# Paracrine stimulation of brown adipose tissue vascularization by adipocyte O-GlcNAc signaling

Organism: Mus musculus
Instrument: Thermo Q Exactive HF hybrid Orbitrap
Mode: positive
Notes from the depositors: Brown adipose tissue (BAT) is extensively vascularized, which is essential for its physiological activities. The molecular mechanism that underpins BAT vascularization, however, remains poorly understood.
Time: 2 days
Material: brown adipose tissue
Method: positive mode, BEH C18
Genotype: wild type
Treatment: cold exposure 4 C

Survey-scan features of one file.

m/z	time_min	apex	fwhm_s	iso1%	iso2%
564.3064	9.09	1.8e6	3	29	-
305.2475	9.09	1.8e6	3	20	-
494.3247	9.09	1.6e6	3	23	-
279.2318	9.09	1.3e6	7	19	-
194.1155	9.09	1.1e6	4	-	-
490.2910	9.09	8.6e5	3	-	-
298.6251	9.09	7.1e5	2	-	-
353.2661	9.09	6.8e5	3	-	-
345.2399	9.09	5.4e5	3	-	-
214.2168	9.09	5.3e5	2	-	-
299.6253	9.09	4.7e5	2	-	-
282.6504	9.09	4.5e5	3	-	-
298.1268	9.09	4.3e5	2	-	-
266.6392	9.09	3.6e5	2	-	-
398.2326	9.09	3.5e5	2	-	-
228.2324	9.10	1.1e6	2	-	-
295.2270	9.10	5.0e5	3	-	-
317.2086	9.10	4.3e5	3	-	-
312.2533	9.10	3.2e5	3	-	-
540.3071	9.11	1.7e6	4	31	-
278.6392	9.11	1.7e6	4	33	-
286.6252	9.11	6.3e5	4	27	-
426.2618	9.11	4.1e5	2	-	-
270.6504	9.11	3.9e5	3	34	-
286.1268	9.11	3.8e5	3	-	-
269.6158	9.12	3.5e6	3	29	-
522.2600	9.12	1.7e6	3	25	-
277.6018	9.12	1.1e6	3	27	-
452.2775	9.12	1.0e6	3	28	-
261.6270	9.12	7.7e5	3	26	-
277.1034	9.12	7.3e5	3	-	-
278.6019	9.12	4.4e5	2	-	-
287.6254	9.12	3.9e5	3	-	-
101.0962	9.13	4.8e6	21	-	-
297.2424	9.13	1.8e6	8	17	-
319.2242	9.13	1.2e6	8	18	-
257.6158	9.13	1.0e6	3	32	-
321.2398	9.13	8.7e5	6	-	-
299.2580	9.13	7.2e5	4	18	-
498.2599	9.13	5.9e5	3	23	-
313.2737	9.13	5.7e5	5	21	-
265.6019	9.13	4.3e5	3	-	-
314.2689	9.13	3.9e5	3	-	-
101.0085	9.14	1.8e6	113	-	-
316.2845	9.14	5.5e5	3	-	-
524.2781	9.14	4.3e5	2	-	-
173.0787	9.14	4.0e5	84	-	-
150.1127	9.15	4.0e6	14	7	-
119.0191	9.15	1.1e6	235	-	-
144.9810	9.15	3.6e5	193	-	-
175.9877	9.15	3.3e5	155	-	-
106.0864	9.16	1.2e6	39	-	-
235.2058	9.17	1.3e6	6	20	-
393.2612	9.17	6.0e5	3	-	-
253.2164	9.17	4.5e5	6	-	-
217.1953	9.17	3.9e5	6	-	-
271.1581	9.18	1.8e6	3	-	-
172.0946	9.18	1.1e6	22	-	-
239.1320	9.18	1.1e6	3	-	-
257.1425	9.18	1.0e6	3	-	-
296.1307	9.18	7.7e5	3	-	-
287.1304	9.18	6.7e5	3	-	-
185.1151	9.18	6.5e5	63	-	-
285.1374	9.18	6.0e5	3	-	-
287.2067	9.18	5.6e5	3	-	-
330.1573	9.18	5.3e5	2	-	-
140.0684	9.18	5.1e5	11	-	-
286.1335	9.18	5.1e5	3	-	-
328.1569	9.18	4.7e5	2	-	-
317.2086	9.18	4.3e5	3	-	-
256.0403	9.18	3.7e5	32	-	-
304.2610	9.18	3.7e5	12	-	-
319.1566	9.18	3.7e5	2	-	-
298.1311	9.18	3.4e5	2	-	-
277.2164	9.18	3.3e5	3	-	-
283.2631	9.19	1.1e6	4	-	-
255.2319	9.19	1.0e6	3	17	-
262.2142	9.19	7.3e5	4	-	-
323.2554	9.19	6.2e5	3	18	-
285.2061	9.19	4.5e5	3	-	-
169.1201	9.19	3.8e5	38	-	-
295.1338	9.19	3.5e5	2	-	-
516.3068	9.20	2.3e6	3	26	-
266.6392	9.20	2.1e6	3	27	-
274.6253	9.20	9.3e5	3	-	-
274.1269	9.20	5.2e5	3	-	-
275.6254	9.20	4.7e5	3	-	-
293.2475	9.21	8.8e5	3	18	-
333.2400	9.21	3.2e5	3	-	-
293.2087	9.21	3.4e6	5	19	-
271.2268	9.21	3.2e6	3	16	-
303.6470	9.21	1.7e6	3	28	-
590.3224	9.21	1.5e6	3	31	-
245.6158	9.21	1.4e6	2	-	-
211.2059	9.21	8.6e5	3	-	-
474.2596	9.21	7.9e5	3	-	-
288.2533	9.21	6.3e5	5	19	-
391.3419	9.21	5.1e5	4	26	-
253.6020	9.21	4.9e5	2	-	-
311.1346	9.21	4.4e5	2	-	-
295.6582	9.21	3.9e5	2	-	-
291.6470	9.22	1.5e6	2	28	-
566.3222	9.22	1.3e6	3	24	-
299.1346	9.22	3.8e5	2	-	-
283.6583	9.22	3.4e5	2	-	-
250.2142	9.23	3.6e6	3	12	-
548.2758	9.23	3.3e6	3	32	19
290.1112	9.23	1.3e6	3	-	-
294.2427	9.23	5.8e5	5	-	-
272.6570	9.23	5.2e5	3	-	-
237.0794	9.23	4.3e5	3	-	-
223.0638	9.23	4.1e5	3	-	-
289.1474	9.23	3.6e5	3	-	-
287.1347	9.24	3.7e6	3	-	-
271.6582	9.24	3.5e6	3	36	-
288.6332	9.24	3.3e6	3	32	-
539.3141	9.24	2.0e6	2	61	-
184.0735	9.24	1.7e6	3	-	-
1039.6740	9.24	1.5e6	2	-	-
289.6310	9.24	1.4e6	3	28	-
290.6094	9.24	1.4e6	3	-	-
130.0832	9.24	1.2e6	2	-	-
186.1491	9.24	1.1e6	4	-	-
688.3455	9.24	9.3e5	3	42	-
274.6347	9.24	9.3e5	3	-	-
130.0848	9.24	8.4e5	2	-	-
251.2006	9.24	7.9e5	4	29	-
547.3005	9.24	7.7e5	2	73	-
385.2738	9.24	6.3e5	3	-	-
125.0000	9.24	5.8e5	3	-	-
98.9843	9.24	4.8e5	4	-	-
546.8031	9.24	4.8e5	2	-	-
531.3251	9.24	4.0e5	2	-	-
286.6355	9.24	4.0e5	2	-	-
240.0997	9.24	3.3e5	2	-	-
130.3341	9.24	3.2e5	2	-	-
270.6235	9.25	3.2e6	3	31	-
352.2457	9.25	2.6e6	4	17	-
109.1013	9.25	2.6e6	3	9	-
524.2755	9.25	1.9e6	3	28	-
155.1068	9.25	1.5e6	3	9	-
278.6096	9.25	1.2e6	3	-	-
278.1112	9.25	7.7e5	3	-	-
530.2907	9.25	7.0e5	2	-	-
788.6164	9.25	5.6e5	17	-	-
153.0912	9.25	4.3e5	4	-	-
361.2736	9.25	3.8e5	3	-	-
187.1331	9.25	3.4e5	3	-	-
170.1178	9.26	1.1e6	4	14	-
664.3461	9.26	4.3e5	3	-	-
200.1648	9.26	3.2e5	3	-	-
240.2323	9.27	4.3e6	3	15	-
500.2754	9.27	2.8e6	3	26	-
266.6097	9.27	1.9e6	3	22	-
250.6348	9.27	1.1e6	2	-	-
266.1112	9.27	1.1e6	3	-	-
337.2736	9.27	1.0e6	3	-	-
230.1445	9.27	9.4e5	57	-	-
262.2142	9.27	7.1e5	2	-	-
172.0946	9.27	6.3e5	3	-	-
267.6098	9.27	6.0e5	2	-	-
135.0806	9.28	1.0e6	3	-	-
119.0857	9.28	9.9e5	3	-	-
640.3460	9.28	7.7e5	3	-	-
295.2268	9.28	4.9e5	2	-	-
217.1048	9.28	4.5e5	64	-	-
311.6329	9.29	3.9e6	2	37	-
311.1346	9.29	2.3e6	2	-	-
312.6332	9.29	2.1e6	2	27	-
295.6582	9.29	2.0e6	2	-	-
104.1071	9.29	8.1e5	3	-	-
313.6311	9.29	6.3e5	2	-	-
317.2475	9.29	3.4e5	2	-	-
207.1593	9.30	3.1e6	73	-	-
323.2556	9.30	6.8e5	2	-	-
200.2012	9.30	5.2e5	3	-	-
142.0832	9.30	3.8e5	2	-	-
410.2666	9.30	3.6e5	2	-	-
566.3220	9.31	3.7e6	2	32	-
274.6347	9.31	3.5e6	2	28	-
291.6469	9.31	3.3e6	2	35	-
290.1112	9.31	3.2e6	2	-	-
502.3166	9.31	2.9e6	2	27	-
485.2904	9.31	2.8e6	2	-	-
299.6329	9.31	2.0e6	2	20	-
283.2631	9.31	1.6e6	3	19	-
291.6096	9.31	1.6e6	2	35	-
482.3246	9.31	1.6e6	2	-	-
131.5715	9.31	1.5e6	3	-	-
553.2538	9.31	1.4e6	2	-	-
507.2725	9.31	1.2e6	2	-	-
163.1120	9.31	9.0e5	3	-	-
537.7790	9.31	7.6e5	3	-	-
299.1346	9.31	7.0e5	2	-	-
283.6581	9.31	6.8e5	2	-	-
292.6075	9.31	6.3e5	2	-	-
136.0833	9.31	5.3e5	3	-	-
131.8224	9.31	4.6e5	2	-	-
275.6335	9.31	3.7e5	2	-	-
131.8239	9.31	3.3e5	2	-	-
131.5731	9.32	1.0e6	3	-	-
1027.5803	9.32	8.5e5	2	-	-
534.3018	9.32	6.2e5	3	82	-
302.9435	9.32	3.6e5	5	-	-
1045.6278	9.32	2.1e6	2	61	-
188.1284	9.32	2.0e6	2	-	-
550.7791	9.32	9.1e5	4	75	-
533.2673	9.32	6.8e5	2	-	-
549.7792	9.32	6.8e5	2	-	-
435.3010	9.32	4.9e5	2	-	-
302.9402	9.32	4.1e5	4	-	-
130.0844	9.33	4.0e6	3	-	-
524.2754	9.33	3.8e6	3	32	45
271.6583	9.33	3.7e6	4	32	-
270.6236	9.33	3.1e6	4	22	-
1021.6271	9.33	2.7e6	2	60	-
279.2319	9.33	2.6e6	3	18	-
547.3004	9.33	2.6e6	2	55	-
530.2908	9.33	2.2e6	3	48	-
548.3010	9.33	1.7e6	3	58	-
278.6097	9.33	1.6e6	3	27	-
261.2214	9.33	1.4e6	6	-	-
130.3341	9.33	1.2e6	3	-	-
531.3249	9.33	1.2e6	3	76	-
184.0736	9.33	1.1e6	2	-	-
288.6523	9.33	1.1e6	3	40	-
546.8031	9.33	1.1e6	3	-	-
219.2110	9.33	9.4e5	3	17	-
538.2775	9.33	8.5e5	3	69	-
130.3357	9.33	8.4e5	3	-	-
125.0000	9.33	7.4e5	2	-	-
278.1113	9.33	7.2e5	4	-	-
280.6635	9.33	7.0e5	2	-	-
98.9843	9.33	6.3e5	4	-	-
558.2964	9.33	6.2e5	4	52	-
125.5716	9.33	5.8e5	3	-	-
272.6571	9.33	5.1e5	3	-	-
125.5731	9.33	4.7e5	3	-	-
522.3022	9.33	4.6e5	3	79	-
281.6435	9.33	4.2e5	2	-	-
115.5177	9.33	4.2e5	2	-	-
517.0742	9.33	3.2e5	2	-	-
287.1347	9.34	4.3e6	4	-	-
319.2244	9.34	3.2e6	3	21	-
314.2690	9.34	2.3e6	3	21	-
289.6311	9.34	2.0e6	3	39	-
262.6348	9.34	8.7e5	4	20	-
521.3624	9.34	7.8e5	3	-	-
286.6356	9.34	6.8e5	3	-	-
427.7649	9.34	5.9e5	3	62	-
1003.5805	9.34	5.3e5	3	55	-
526.3488	9.34	3.9e5	3	-	-
556.4422	9.34	3.3e5	5	-	-
130.0832	9.35	3.7e6	4	-	-
997.6263	9.35	2.7e6	2	62	-
237.2215	9.35	1.5e6	3	18	-
510.3017	9.35	8.8e5	3	-	-
509.2674	9.35	8.7e5	2	-	-
979.5797	9.35	8.3e5	2	-	-
512.4172	9.35	5.1e5	3	-	-
468.3898	9.35	4.7e5	5	-	-
406.2677	9.35	4.4e5	2	-	-
429.3185	9.35	4.2e5	5	-	-
518.2906	9.36	3.2e6	3	54	-
955.5784	9.36	2.5e6	2	53	-
497.2669	9.36	2.1e6	3	56	-
119.5716	9.36	1.3e6	2	-	-
505.2533	9.36	9.9e5	2	-	-
527.2779	9.36	9.6e5	2	-	-
119.5730	9.36	9.4e5	2	-	-
525.7791	9.36	8.2e5	3	-	-
268.6076	9.36	6.7e5	2	-	-
516.3095	9.36	5.7e5	2	-	-
337.2736	9.36	5.6e5	3	-	-
460.2826	9.36	4.5e5	3	-	-
424.3635	9.36	4.4e5	5	-	-
273.1824	9.36	3.6e5	3	-	-
266.1113	9.37	3.2e6	2	-	-
250.6349	9.37	2.3e6	3	23	-
321.2425	9.37	1.8e6	5	26	-
267.6098	9.37	1.5e6	3	21	-
227.2008	9.37	1.4e6	2	-	-
266.2479	9.37	5.6e5	4	-	-
209.1903	9.37	5.2e5	2	-	-
385.2438	9.37	4.4e5	3	-	-
322.1464	9.37	4.3e5	3	-	-
283.1581	9.37	4.3e5	3	-	-
265.6121	9.37	3.5e5	3	-	-
300.2298	9.38	3.8e6	4	21	-
303.2530	9.38	3.6e6	2	19	-
375.2506	9.38	2.9e6	3	22	-
353.2686	9.38	1.9e6	3	22	-
285.2424	9.38	1.7e6	2	-	-
242.2480	9.38	1.4e6	3	19	-
336.3260	9.38	1.3e6	3	26	-
370.2952	9.38	1.1e6	3	-	-
265.1475	9.38	9.5e5	3	-	-
320.2795	9.38	9.1e5	2	-	-
376.3186	9.38	5.6e5	2	-	-
492.3094	9.38	5.1e5	3	-	-
313.1459	9.38	4.4e5	3	-	-
211.2059	9.38	3.3e5	3	-	-
546.3565	9.39	2.2e6	3	29	-
352.2457	9.39	2.1e6	8	-	-
255.2320	9.39	6.1e5	3	-	-
352.3209	9.39	5.7e5	3	-	-
141.9588	9.40	4.7e6	4	-	-
508.3406	9.40	7.1e5	3	-	-
507.4895	9.40	5.5e5	5	33	-
338.2002	9.40	4.7e5	5	-	-
299.3057	9.40	4.4e5	4	-	-
271.2269	9.40	3.6e5	2	-	-
267.6471	9.41	4.5e6	3	25	-
518.3225	9.41	4.5e6	3	27	-
296.1464	9.41	8.0e5	3	30	-
275.1347	9.41	7.2e5	3	-	-
504.3093	9.41	6.7e5	3	-	-
275.6713	9.41	4.4e5	2	-	-
276.6332	9.41	4.3e5	2	-	-
297.1465	9.41	3.5e5	2	-	-
268.6635	9.41	3.5e5	2	-	-
570.3559	9.42	2.7e6	3	32	-
277.2163	9.42	2.1e6	2	19	-
299.1981	9.42	1.5e6	3	33	-
294.2427	9.42	1.1e6	2	-	-
275.6331	9.42	9.8e5	3	-	-
315.1631	9.42	9.1e5	2	-	-
304.6548	9.42	7.7e5	3	-	-
331.1354	9.42	7.4e5	2	-	-
592.3381	9.42	6.5e5	3	31	-
253.2137	9.42	5.3e5	2	-	-
99.9352	9.42	4.0e5	13	-	-
333.1358	9.42	3.9e5	2	-	-
466.2932	9.42	3.7e5	3	-	-
312.6408	9.42	3.5e5	2	-	-
299.1856	9.42	3.3e5	2	-	-
221.1902	9.42	1.2e6	3	-	-
239.2007	9.42	1.2e6	3	-	-
395.2766	9.42	6.8e5	3	-	-
172.9882	9.42	4.0e5	11	-	-
528.3093	9.43	5.1e6	3	30	-
454.2931	9.43	2.5e6	3	24	-
140.9619	9.43	2.2e6	14	-	-
275.2581	9.43	2.1e6	3	17	-
297.2398	9.43	1.9e6	3	15	-
101.0085	9.43	1.9e6	15	13	-
283.6313	9.43	1.4e6	2	-	-
125.9864	9.43	9.9e5	7	-	-
292.2845	9.43	9.3e5	3	-	-
97.9689	9.43	9.1e5	15	-	-
372.2897	9.43	8.6e5	2	-	-
176.9847	9.43	6.7e5	6	-	-
394.2717	9.43	6.7e5	3	-	-
550.2917	9.43	6.5e5	2	-	-
291.6174	9.43	5.1e5	2	-	-
115.0367	9.43	3.8e5	7	-	-
178.9851	9.43	3.6e5	6	-	-
150.1127	9.44	4.5e6	8	7	-
134.1177	9.44	3.5e6	8	-	-
143.9592	9.44	2.1e6	15	-	-
161.0123	9.44	1.9e6	6	-	-
133.0347	9.44	1.7e6	9	-	-
173.9850	9.44	1.1e6	15	-	-
119.0191	9.44	9.5e5	15	-	-
134.9966	9.44	8.4e5	9	-	-
149.0124	9.44	7.9e5	8	-	-
113.9638	9.44	5.4e5	9	-	-
177.0072	9.44	5.4e5	6	-	-
341.2660	9.44	5.0e5	3	-	-
411.2529	9.44	4.8e5	4	-	-
100.9569	9.44	4.0e5	15	-	-
336.3108	9.44	3.7e5	2	-	-
172.0946	9.45	1.5e6	7	-	-
309.2398	9.45	5.7e5	3	-	-
348.2895	9.45	5.1e5	2	-	-
548.3016	9.45	4.6e5	2	-	-
433.2351	9.45	3.3e5	4	-	-
346.2714	9.46	5.0e6	3	21	-
242.2479	9.46	4.2e6	3	-	-
351.2503	9.46	3.7e6	3	-	-
329.2683	9.46	2.0e6	3	-	-
292.6546	9.46	1.9e6	3	36	-
269.2475	9.46	1.3e6	3	-	-
307.2114	9.46	1.2e6	2	-	-
346.2948	9.46	1.1e6	3	-	-
297.1799	9.46	1.1e6	2	-	-
337.1683	9.46	6.5e5	3	-	-
338.1536	9.46	4.3e5	2	-	-
553.2569	9.46	4.2e5	2	-	-
531.2745	9.46	3.7e5	2	45	-
337.2346	9.46	3.5e5	4	-	-
70.0646	9.47	4.1e6	2	-	-
568.3376	9.47	2.8e6	2	26	-
253.2162	9.47	2.6e6	2	15	-
306.1383	9.47	2.1e6	3	-	-
309.1734	9.47	1.8e6	2	-	-
235.2057	9.47	1.8e6	2	-	-
275.1980	9.47	1.4e6	2	-	-
300.6408	9.47	1.3e6	2	-	-
311.1312	9.47	1.2e6	2	-	-
